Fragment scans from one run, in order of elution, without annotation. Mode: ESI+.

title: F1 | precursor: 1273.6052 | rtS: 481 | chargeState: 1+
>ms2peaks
> 97.046 <3>
> 245.960 <3>
> 323.733 <3>
> 337.025 <5>
> 341.374 <3>
> 393.087 <13>
> 525.182 <33>
> 576.024 <3>
> 579.029 <2>
> 581.245 <100>
> 637.308 <26>
> 760.623 <3>
> 829.118 <4>
> 912.634 <3>
> 1208.859 <3>

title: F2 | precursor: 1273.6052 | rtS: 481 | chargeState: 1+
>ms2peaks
> 469.276 <2>
> 525.241 <10>
> 581.275 <35>
> 637.360 <100>

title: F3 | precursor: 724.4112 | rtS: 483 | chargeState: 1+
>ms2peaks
> 283.262 <19>
> 359.185 <17>
> 378.344 <16>
> 407.287 <22>
> 438.359 <18>
> 446.138 <16>
> 453.216 <22>
> 454.261 <16>
> 464.482 <23>
> 471.173 <15>
> 480.428 <17>
> 517.566 <19>
> 538.375 <17>
> 551.482 <19>
> 574.381 <35>
> 576.510 <21>
> 578.435 <16>
> 594.406 <36>
> 609.440 <45>
> 618.146 <15>
> 621.391 <27>
> 637.415 <26>
> 638.276 <45>
> 650.409 <21>
> 660.446 <17>
> 662.687 <24>
> 663.507 <39>
> 664.364 <22>
> 666.507 <16>
> 671.465 <22>
> 675.492 <30>
> 680.148 <30>
> 689.480 <65>
> 705.555 <52>
> 706.555 <80>
> 707.558 <100>

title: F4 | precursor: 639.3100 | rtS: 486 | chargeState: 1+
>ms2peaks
> 337.025 <2>
> 338.028 <4>
> 339.029 <2>
> 393.087 <4>
> 394.090 <6>
> 395.092 <7>
> 470.122 <2>
> 471.124 <3>
> 525.180 <2>
> 526.186 <13>
> 527.188 <28>
> 582.247 <21>
> 583.251 <100>
> 639.313 <15>

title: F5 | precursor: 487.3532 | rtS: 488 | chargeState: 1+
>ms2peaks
> 346.353 <23>
> 399.304 <1>
> 426.377 <2>
> 427.292 <1>
> 469.363 <100>
> 470.332 <3>

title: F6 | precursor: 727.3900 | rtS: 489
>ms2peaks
> 122.081 <2>
> 123.042 <2>
> 184.073 <2>
> 195.098 <1>
> 313.121 <1>
> 369.183 <14>
> 370.187 <1>
> 557.210 <6>
> 613.271 <42>
> 614.274 <10>
> 669.333 <100>
> 670.337 <27>
> 727.386 <26>

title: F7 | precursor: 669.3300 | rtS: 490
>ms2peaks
> 369.285 <13>
> 557.366 <13>
> 612.645 <4>
> 613.351 <100>

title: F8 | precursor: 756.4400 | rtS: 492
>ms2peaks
> 97.106 <2>
> 104.107 <3>
> 133.086 <9>
> 184.073 <5>
> 195.104 <2>
> 197.077 <2>
> 205.134 <2>
> 224.023 <2>
> 252.095 <2>
> 369.183 <16>
> 376.260 <2>
> 422.516 <2>
> 557.212 <6>
> 566.915 <2>
> 613.271 <51>
> 614.290 <3>
> 649.212 <2>
> 669.333 <100>
> 670.341 <8>
> 711.567 <2>
> 756.437 <15>

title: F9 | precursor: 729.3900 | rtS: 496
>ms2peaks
> 629.399 <1>
> 641.507 <2>
> 669.324 <8>
> 670.423 <52>
> 671.389 <100>
> 672.146 <1>
> 710.708 <1>
> 711.615 <2>

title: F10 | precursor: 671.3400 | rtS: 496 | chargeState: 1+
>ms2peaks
> 175.016 <2>
> 181.027 <35>
> 182.030 <7>
> 183.031 <3>
> 189.032 <4>
> 227.048 <5>
> 228.051 <2>
> 241.064 <2>
> 245.095 <11>
> 246.098 <6>
> 257.058 <2>
> 283.111 <12>
> 284.114 <10>
> 285.116 <3>
> 313.121 <32>
> 314.125 <26>
> 315.127 <8>
> 339.173 <2>
> 340.177 <3>
> 353.189 <3>
> 354.193 <3>
> 369.184 <71>
> 370.187 <100>
> 371.190 <35>
> 383.200 <2>
> 384.202 <3>
> 501.143 <2>
> 502.149 <4>
> 503.151 <3>
> 557.209 <15>
> 558.211 <60>
> 559.214 <38>
> 613.270 <11>
> 614.274 <93>
> 615.278 <73>
> 671.340 <36>

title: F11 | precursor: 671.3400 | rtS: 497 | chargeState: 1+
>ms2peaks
> 369.223 <4>
> 370.222 <6>
> 371.195 <2>
> 557.235 <2>
> 558.243 <5>
> 559.235 <3>
> 613.665 <20>
> 614.446 <100>
> 615.275 <51>

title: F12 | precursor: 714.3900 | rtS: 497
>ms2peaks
> 184.074 <2>
> 191.144 <1>
> 313.121 <2>
> 369.183 <18>
> 557.208 <9>
> 613.271 <54>
> 669.333 <100>

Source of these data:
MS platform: LTQ Velos ETD
Study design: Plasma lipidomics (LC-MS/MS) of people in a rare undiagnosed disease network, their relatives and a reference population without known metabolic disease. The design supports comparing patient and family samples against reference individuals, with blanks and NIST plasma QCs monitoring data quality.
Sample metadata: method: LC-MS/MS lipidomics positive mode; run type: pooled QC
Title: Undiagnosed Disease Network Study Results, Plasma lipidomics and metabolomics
